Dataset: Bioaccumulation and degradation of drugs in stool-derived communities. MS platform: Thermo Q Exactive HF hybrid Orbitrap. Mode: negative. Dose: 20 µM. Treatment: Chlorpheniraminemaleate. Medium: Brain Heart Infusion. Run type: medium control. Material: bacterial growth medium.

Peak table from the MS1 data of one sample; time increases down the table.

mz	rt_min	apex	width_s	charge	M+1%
128.035	3.20	1.9e6	3	-	-
112.985	3.23	6.4e6	2	-	-
130.087	3.25	2.5e6	5	-	-
112.985	3.25	6.4e6	2	-	-
174.956	3.28	1.5e6	16	1	4
112.985	3.28	6.9e6	3	-	-
128.035	3.28	1.7e6	3	-	-
128.035	3.30	1.6e6	1	-	-
128.035	3.33	1.6e6	4	-	-
112.985	3.34	7.5e6	2	-	-
91.003	3.34	3.5e6	2	-	-
130.087	3.35	2.5e6	2	-	-
91.003	3.42	3.6e6	2	-	-
128.035	3.42	1.5e6	4	-	-
112.985	3.43	8.1e6	6	-	-
116.928	3.43	1.9e6	4	-	-
128.035	3.48	1.6e6	4	-	-
112.985	3.49	8.2e6	4	-	-
130.087	3.49	2.6e6	4	-	-
91.003	3.50	3.7e6	3	-	-
130.087	3.51	2.7e6	4	-	-
112.985	3.53	9.1e6	4	-	-
128.035	3.53	1.6e6	4	-	-
116.928	3.55	3.2e6	7	-	-
115.920	3.55	1.8e6	4	-	-
100.933	3.55	1.8e6	4	-	-
116.928	3.57	3.5e6	2	-	-
130.087	3.58	2.6e6	2	-	-
100.933	3.60	1.6e6	1	-	-
91.003	3.61	3.7e6	2	-	-
130.087	3.62	2.7e6	4	-	-
100.933	3.62	1.6e6	2	-	-
112.985	3.65	8.1e6	5	-	-
91.003	3.65	3.7e6	3	-	-
130.087	3.67	2.9e6	4	-	-
112.985	3.71	7.7e6	3	-	-
91.003	3.71	3.7e6	3	-	-
128.035	3.71	1.6e6	4	-	-
112.985	3.73	7.5e6	1	-	-
91.003	3.74	3.8e6	3	-	-
